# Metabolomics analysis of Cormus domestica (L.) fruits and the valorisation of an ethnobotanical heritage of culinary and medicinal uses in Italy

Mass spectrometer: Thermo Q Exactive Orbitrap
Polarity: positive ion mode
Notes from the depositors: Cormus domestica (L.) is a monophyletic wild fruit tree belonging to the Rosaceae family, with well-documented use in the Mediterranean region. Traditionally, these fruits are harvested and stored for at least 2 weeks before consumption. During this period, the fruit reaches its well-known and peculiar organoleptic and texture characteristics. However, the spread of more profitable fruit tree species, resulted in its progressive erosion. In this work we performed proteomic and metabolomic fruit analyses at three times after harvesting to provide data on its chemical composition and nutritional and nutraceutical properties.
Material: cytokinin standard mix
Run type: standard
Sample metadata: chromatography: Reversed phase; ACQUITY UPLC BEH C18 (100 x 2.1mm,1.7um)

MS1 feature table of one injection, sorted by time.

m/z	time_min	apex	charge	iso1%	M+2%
99.0439	0.02	2.5e6	-	-	-
175.0600	0.02	3.4e5	-	-	-
117.9795	0.04	5.2e5	-	-	-
114.9713	0.07	3.9e5	-	-	-
163.0599	0.08	2.6e6	-	-	-
179.0548	0.08	4.3e5	-	-	-
418.7827	0.08	3.7e5	-	-	-
172.9921	0.09	2.0e6	-	-	-
148.9755	0.09	1.2e6	-	-	-
130.9816	0.09	4.5e5	-	-	-
117.0545	0.13	2.6e6	-	-	-
103.0389	0.13	1.9e6	-	-	-
143.0336	0.13	1.8e6	-	-	-
131.0338	0.13	3.0e5	-	-	-
121.9659	0.15	2.6e6	-	-	-
123.9642	0.15	1.2e6	-	-	-
157.9632	0.16	8.0e5	-	-	-
159.9616	0.16	4.1e5	-	-	-
283.2630	0.18	1.3e6	-	-	-
257.2471	0.18	7.7e5	-	-	-
285.2784	0.18	3.3e5	-	-	-
148.9756	0.19	1.1e6	-	-	-
143.0337	0.21	1.8e6	-	-	-
109.0283	0.21	1.6e6	-	-	-
112.9656	0.21	1.1e6	-	-	-
99.0803	0.25	1.0e6	-	-	-
148.9756	0.26	1.1e6	-	-	-
133.0494	0.26	5.8e5	-	-	-
196.1541	0.28	3.0e5	-	-	-
113.0232	0.31	1.3e6	-	-	-
148.9756	0.31	1.1e6	-	-	-
128.0703	0.31	4.0e5	-	-	-
169.0497	0.31	2.9e5	-	-	-
113.0344	0.33	5.7e5	-	-	-
125.0232	0.34	7.6e5	-	-	-
129.0180	0.35	5.5e5	-	-	-
153.0544	0.35	5.0e5	-	-	-
128.0422	0.36	8.2e5	-	-	-
113.9635	0.38	1.9e6	-	-	-
118.9424	0.38	1.1e6	-	-	-
136.9530	0.38	1.1e6	-	-	-
122.9737	0.38	1.0e6	-	-	-
90.9475	0.38	6.9e5	-	-	-
108.9581	0.38	3.8e5	-	-	-
164.9479	0.38	2.8e5	-	-	-
159.9690	0.38	2.6e6	-	-	-
161.9694	0.38	1.7e6	-	-	-
163.9649	0.38	7.0e5	-	-	-
181.0285	0.39	2.1e6	-	-	-
198.9847	0.39	1.7e6	-	-	-
158.0026	0.39	1.3e6	-	-	-
106.9918	0.39	1.2e6	-	-	-
152.9972	0.39	9.1e5	-	-	-
134.0391	0.39	8.5e5	-	-	-
195.0261	0.39	6.5e5	-	-	-
203.0161	0.39	6.3e5	-	-	-
130.0078	0.39	6.0e5	-	-	-
189.0005	0.39	5.9e5	-	-	-
120.0235	0.39	5.8e5	-	-	-
251.0339	0.39	4.5e5	-	-	-
97.0075	0.39	4.4e5	-	-	-
107.0282	0.39	4.2e5	-	-	-
148.0183	0.39	3.2e5	-	-	-
233.0234	0.39	3.2e5	-	-	-
184.9691	0.39	2.9e5	-	-	-
140.9614	0.39	3.6e5	-	-	-
105.0032	0.40	2.6e6	1	12	16
181.9026	0.40	2.0e6	-	-	-
200.9127	0.40	1.7e6	-	-	-
180.9014	0.40	1.3e6	-	-	-
166.9862	0.40	1.1e6	-	-	-
179.9025	0.40	1.1e6	-	-	-
86.9926	0.40	1.1e6	-	-	-
153.0069	0.40	1.1e6	-	-	-
191.0224	0.40	1.1e6	-	-	-
181.0017	0.40	7.7e5	-	-	-
142.0347	0.40	6.4e5	-	-	-
146.9440	0.40	4.7e5	-	-	-
123.0136	0.40	3.9e5	-	-	-
128.9335	0.40	3.5e5	-	-	-
223.9285	0.40	2.9e5	-	-	-
242.9290	0.40	2.7e5	-	-	-
143.9966	0.40	2.8e6	-	-	-
265.0228	0.40	2.3e6	-	-	-
160.9596	0.40	1.8e6	1	14	70
101.0082	0.40	1.7e6	1	15	14
143.0336	0.40	1.7e6	-	-	-
127.0346	0.40	1.5e6	-	-	-
158.0123	0.40	1.2e6	-	-	-
154.9072	0.40	1.1e6	-	-	-
177.0068	0.40	1.1e6	-	-	-
247.0122	0.40	9.9e5	-	-	-
141.0136	0.40	9.5e5	-	-	-
132.9025	0.40	9.4e5	-	-	-
128.0191	0.40	9.3e5	-	-	-
113.0188	0.40	8.3e5	-	-	-
106.9630	0.40	8.3e5	-	-	-
147.0136	0.40	7.8e5	-	-	-
155.0291	0.40	7.4e5	-	-	-
228.9076	0.40	6.8e5	-	-	-
214.9282	0.40	6.7e5	-	-	-
132.9980	0.40	6.6e5	-	-	-
137.0293	0.40	6.4e5	-	-	-
126.9366	0.40	6.2e5	-	-	-
127.9889	0.40	5.7e5	-	-	-
171.9915	0.40	5.7e5	-	-	-
88.9524	0.40	5.5e5	-	-	-
174.9915	0.40	5.4e5	-	-	-
114.4836	0.40	4.5e5	-	-	-
150.9131	0.40	4.3e5	-	-	-
178.9014	0.40	4.0e5	-	-	-
190.9791	0.40	3.8e5	-	-	-
186.9581	0.40	3.6e5	-	-	-
110.0085	0.40	3.5e5	-	-	-
123.0031	0.40	3.3e5	-	-	-
172.9424	0.40	3.2e5	-	-	-
176.9705	0.40	3.0e5	-	-	-
139.5308	0.40	3.0e5	-	-	-
164.9288	0.40	2.9e5	-	-	-
151.0450	0.40	2.9e5	-	-	-
98.4705	0.41	3.6e5	-	-	-
304.2609	0.43	2.7e5	-	-	-
192.9922	0.43	2.4e6	-	-	-
226.9512	0.43	1.4e6	-	-	-
156.0419	0.43	9.9e5	-	-	-
115.0365	0.43	6.4e5	-	-	-
164.9973	0.43	4.6e5	-	-	-
145.0260	0.43	3.8e5	-	-	-
171.0621	0.43	3.7e5	-	-	-
214.9740	0.43	3.6e5	-	-	-
200.9585	0.43	3.5e5	-	-	-
211.0026	0.43	3.2e5	-	-	-
201.0157	0.43	3.0e5	-	-	-
201.0367	0.44	6.3e5	-	-	-
167.0310	0.44	6.2e5	-	-	-
142.9384	0.44	4.6e5	-	-	-
173.0414	0.44	4.4e5	-	-	-
80.9477	0.44	4.0e5	-	-	-
183.0260	0.44	3.3e5	-	-	-
187.0571	0.44	2.8e5	-	-	-
164.9203	0.44	2.7e5	-	-	-
221.0419	0.44	6.7e5	-	-	-
413.2659	0.44	4.3e5	-	-	-
164.1279	0.45	4.7e5	-	-	-
90.0912	0.45	4.7e5	-	-	-
104.1068	0.45	3.8e5	-	-	-
172.0939	0.45	3.0e5	-	-	-
225.0342	0.45	3.0e5	-	-	-
383.1156	0.45	7.2e5	-	-	-
279.9874	0.45	5.1e5	-	-	-
288.9893	0.45	4.0e5	-	-	-
249.0453	0.45	3.5e5	-	-	-
200.0439	0.45	2.9e5	-	-	-
261.9768	0.45	2.8e5	-	-	-
280.9954	0.46	8.6e5	-	-	-
282.9958	0.46	2.9e5	-	-	-
198.0970	0.46	1.9e6	-	-	-
106.0861	0.46	9.6e5	-	-	-
74.0963	0.47	2.0e6	-	-	-
227.9379	0.47	3.1e5	-	-	-
365.1051	0.48	5.8e5	-	-	-
152.0471	0.49	2.1e6	-	-	-
151.0725	0.49	1.4e6	-	-	-
87.0440	0.49	9.4e5	-	-	-
154.0441	0.49	6.8e5	-	-	-
116.0705	0.49	6.8e5	-	-	-
139.0387	0.49	6.6e5	-	-	-
224.1278	0.49	5.9e5	-	-	-
144.1017	0.49	3.8e5	-	-	-
134.0810	0.49	3.3e5	-	-	-
143.0337	0.49	1.7e6	-	-	-
88.1119	0.49	1.5e6	-	-	-
219.1350	0.49	1.4e6	-	-	-
98.9840	0.49	1.2e6	-	-	-
124.0392	0.49	8.3e5	-	-	-
268.1038	0.49	7.8e5	-	-	-
108.0806	0.49	7.3e5	-	-	-
172.1329	0.49	5.4e5	-	-	-
86.0963	0.49	4.8e5	-	-	-
132.1018	0.49	4.7e5	-	-	-
166.0861	0.49	4.0e5	-	-	-
139.0500	0.49	3.8e5	-	-	-
152.0704	0.49	3.6e5	-	-	-
135.0438	0.49	3.4e5	-	-	-
152.0564	0.49	3.4e5	-	-	-
170.1173	0.49	3.1e5	-	-	-
136.1119	0.50	1.7e6	-	-	-
161.9811	0.50	9.5e5	-	-	-
210.1486	0.50	7.8e5	-	-	-
210.1122	0.50	7.5e5	-	-	-
138.0912	0.50	6.7e5	-	-	-
180.1017	0.50	4.6e5	-	-	-
152.1068	0.50	4.3e5	-	-	-
196.1330	0.50	4.1e5	-	-	-
168.1017	0.50	2.9e5	-	-	-
223.9794	0.50	2.7e5	-	-	-
196.0027	0.50	2.5e6	-	-	-
222.1122	0.50	7.2e5	-	-	-
166.1225	0.50	6.9e5	-	-	-
205.9873	0.50	6.1e5	-	-	-
171.9789	0.50	5.5e5	-	-	-
128.0705	0.50	4.8e5	-	-	-
130.0861	0.50	3.8e5	-	-	-
205.0030	0.50	3.6e5	-	-	-
169.0466	0.50	3.1e5	-	-	-
157.0105	0.50	3.1e5	-	-	-
143.0337	0.51	2.0e6	-	-	-
136.9894	0.51	1.7e6	-	-	-
89.0596	0.51	9.7e5	-	-	-
113.0596	0.51	9.6e5	-	-	-
157.0832	0.51	9.3e5	-	-	-
146.1538	0.51	6.6e5	-	-	-
138.0548	0.51	5.0e5	-	-	-
151.0050	0.51	4.7e5	-	-	-
130.0497	0.51	4.4e5	-	-	-
114.0549	0.51	3.9e5	-	-	-
156.1381	0.51	3.7e5	-	-	-
231.0836	0.51	3.2e5	-	-	-
107.0701	0.51	1.7e6	-	-	-
208.1330	0.51	8.0e5	-	-	-
191.0225	0.51	7.0e5	-	-	-
144.1381	0.51	3.8e5	-	-	-
240.1802	0.51	2.9e5	-	-	-
125.9861	0.52	1.2e6	-	-	-
171.0332	0.52	8.3e5	-	-	-
152.1279	0.52	5.6e5	-	-	-
214.9879	0.52	3.0e5	-	-	-
172.0324	0.53	7.1e5	-	-	-
126.9813	0.53	7.0e5	-	-	-
142.0348	0.53	5.4e5	-	-	-
196.1541	0.53	3.8e5	-	-	-
131.0701	0.53	3.1e5	-	-	-
149.0120	0.53	2.8e6	-	-	-
133.0344	0.53	2.7e6	1	13	13
176.9742	0.53	9.1e5	-	-	-
158.0123	0.53	4.8e5	-	-	-
149.0232	0.53	4.6e5	-	-	-
148.9756	0.56	7.6e5	-	-	-
158.0168	0.56	5.5e5	-	-	-
160.0129	0.56	4.2e5	-	-	-
153.0545	0.60	4.5e5	-	-	-
118.9425	0.64	9.8e5	-	-	-
175.0602	0.64	3.5e5	-	-	-
167.9714	0.65	1.0e6	-	-	-
139.0388	0.65	6.9e5	-	-	-
153.0545	0.65	4.8e5	-	-	-
126.0548	0.65	3.9e5	-	-	-
169.0497	0.65	2.7e5	-	-	-
152.9690	0.65	4.2e5	-	-	-
148.9757	0.66	1.1e6	-	-	-
178.9635	0.66	4.8e5	-	-	-
177.9558	0.67	1.2e6	-	-	-
164.9480	0.68	2.9e5	-	-	-
187.0079	0.68	2.4e6	-	-	-
146.9738	0.68	2.9e5	-	-	-
177.9921	0.69	2.0e6	-	-	-
135.0231	0.69	4.4e5	-	-	-
191.9716	0.70	1.7e6	-	-	-
168.9973	0.70	5.6e5	-	-	-
185.0125	0.70	2.8e5	-	-	-
163.0180	0.71	9.4e5	-	-	-
75.0440	0.71	6.6e5	-	-	-
155.9741	0.71	4.0e5	-	-	-
152.0471	0.71	1.2e6	-	-	-
201.0235	0.71	7.5e5	-	-	-
186.9925	0.72	6.4e5	-	-	-
148.9757	0.74	1.1e6	-	-	-
149.0232	0.76	4.8e5	-	-	-
200.9722	0.76	5.9e5	-	-	-
153.0545	0.76	4.3e5	-	-	-
182.9849	0.79	4.6e5	-	-	-
153.0545	0.83	5.4e5	-	-	-
146.9441	0.84	3.0e5	-	-	-
144.9820	0.85	1.4e6	-	-	-
148.9756	0.93	1.1e6	-	-	-
114.9714	0.94	4.2e5	-	-	-
148.9756	0.96	1.0e6	-	-	-
153.0545	0.96	4.4e5	-	-	-
143.0338	0.98	1.8e6	-	-	-
136.9530	0.98	9.0e5	-	-	-
436.3419	0.99	5.4e5	-	-	-
154.0442	0.99	4.4e5	-	-	-
153.0545	1.01	4.5e5	-	-	-
148.9756	1.01	1.1e6	-	-	-
169.0498	1.06	2.8e5	-	-	-
148.9756	1.08	1.2e6	-	-	-
153.0545	1.08	4.9e5	-	-	-
130.9817	1.08	4.6e5	-	-	-
126.9367	1.08	3.9e5	-	-	-
123.0439	1.08	5.9e5	-	-	-
148.9756	1.11	1.1e6	-	-	-
108.9581	1.11	3.6e5	-	-	-
148.9757	1.13	1.1e6	-	-	-
236.1140	1.14	1.2e6	-	-	-
153.0545	1.18	4.4e5	-	-	-
153.0544	1.22	4.5e5	-	-	-
153.0545	1.24	4.7e5	-	-	-
148.9756	1.29	1.0e6	-	-	-
149.0232	1.30	4.8e5	-	-	-
139.0388	1.31	6.5e5	-	-	-
153.0545	1.31	4.2e5	-	-	-
148.9757	1.34	1.0e6	-	-	-
153.0544	1.34	3.8e5	-	-	-
148.9756	1.38	1.1e6	-	-	-
153.0545	1.38	4.0e5	-	-	-
164.0930	1.43	5.3e5	-	-	-
121.0647	1.44	4.6e5	-	-	-
153.0545	1.45	4.6e5	-	-	-
153.0545	1.48	4.7e5	-	-	-
148.9757	1.55	1.1e6	-	-	-
153.0545	1.55	4.6e5	-	-	-
148.9756	1.58	1.2e6	-	-	-
153.0545	1.60	3.9e5	-	-	-
148.9757	1.60	1.0e6	-	-	-
148.9756	1.66	1.1e6	-	-	-
153.0545	1.67	4.4e5	-	-	-
148.9757	1.67	1.1e6	-	-	-
153.0542	1.70	3.9e5	-	-	-
148.9757	1.74	1.1e6	-	-	-
148.9757	1.76	1.1e6	-	-	-
148.9757	1.79	1.1e6	-	-	-
86.9926	1.80	3.8e5	-	-	-
153.0545	1.81	4.3e5	-	-	-
153.0545	1.84	4.5e5	-	-	-
148.9757	1.86	1.2e6	-	-	-
139.0388	1.86	6.4e5	-	-	-
135.9452	1.87	3.1e5	-	-	-
153.0545	1.92	4.5e5	-	-	-
148.9756	1.93	1.1e6	-	-	-
153.0545	1.96	4.5e5	-	-	-
153.0545	1.99	4.3e5	-	-	-
153.0545	2.02	4.3e5	-	-	-
148.9757	2.08	1.1e6	-	-	-
105.0032	2.08	9.4e5	-	-	-
153.0545	2.08	3.9e5	-	-	-
128.9506	2.09	4.3e5	-	-	-
148.9757	2.14	1.1e6	-	-	-
153.0545	2.15	4.6e5	-	-	-
148.9757	2.16	1.1e6	-	-	-
153.0545	2.19	3.9e5	-	-	-
153.0545	2.22	3.7e5	-	-	-
153.0545	2.26	4.5e5	-	-	-
148.9757	2.28	1.2e6	-	-	-
148.9757	2.31	1.0e6	-	-	-
148.9757	2.34	1.0e6	-	-	-
148.9757	2.39	1.0e6	-	-	-
153.0546	2.39	4.7e5	-	-	-
148.9757	2.47	1.0e6	-	-	-
143.0338	2.50	1.6e6	-	-	-
148.9756	2.50	9.9e5	-	-	-
194.1175	2.60	1.7e6	-	-	-
178.1225	2.60	1.0e6	-	-	-
124.0967	2.60	4.1e5	-	-	-
148.9757	2.63	1.0e6	-	-	-
139.0388	2.69	5.4e5	-	-	-
139.0387	2.72	4.7e5	-	-	-
148.9757	2.74	9.0e5	-	-	-
139.0387	2.75	4.6e5	-	-	-
139.0387	2.76	4.8e5	-	-	-
151.0613	2.77	1.1e6	-	-	-
148.9757	2.77	9.3e5	-	-	-
148.9757	2.79	8.4e5	-	-	-
191.1038	2.81	6.8e5	-	-	-
240.1802	2.82	3.7e5	-	-	-
148.9757	2.84	9.4e5	-	-	-
139.0388	2.87	5.0e5	-	-	-
148.9757	2.88	8.8e5	-	-	-
156.0420	2.89	6.0e5	-	-	-
139.0388	2.90	5.2e5	-	-	-
149.0232	2.93	5.7e5	-	-	-
229.0861	2.94	6.0e5	-	-	-
127.0752	2.94	4.8e5	-	-	-
221.1336	2.94	3.2e5	-	-	-
125.9861	2.96	9.8e5	-	-	-
146.1538	2.96	5.3e5	-	-	-
166.1225	2.96	2.8e5	-	-	-
123.0552	2.97	1.2e6	-	-	-
127.0751	2.99	4.8e5	-	-	-
157.0494	3.00	2.7e5	-	-	-
139.0388	3.00	5.3e5	-	-	-
148.9757	3.02	7.8e5	-	-	-
143.0337	3.02	1.5e6	-	-	-
127.0751	3.03	4.4e5	-	-	-
153.0071	3.03	2.8e5	-	-	-
180.1019	3.04	2.8e5	-	-	-
337.1978	3.04	5.2e5	-	-	-
135.0536	3.04	2.8e5	-	-	-
148.0615	3.05	2.2e6	1	8	-
119.0350	3.05	1.2e6	-	-	-
477.1866	3.05	4.6e5	-	-	-
129.0657	3.05	2.9e5	-	-	-
304.0717	3.05	2.9e5	-	-	-
243.0980	3.05	6.0e5	-	-	-
359.1798	3.05	5.1e5	-	-	-
219.6647	3.05	4.6e5	-	-	-
127.0749	3.05	4.3e5	-	-	-
218.5425	3.05	4.1e5	-	-	-
221.7151	3.05	3.7e5	-	-	-
264.0833	3.05	3.6e5	-	-	-
149.0694	3.06	2.7e5	-	-	-
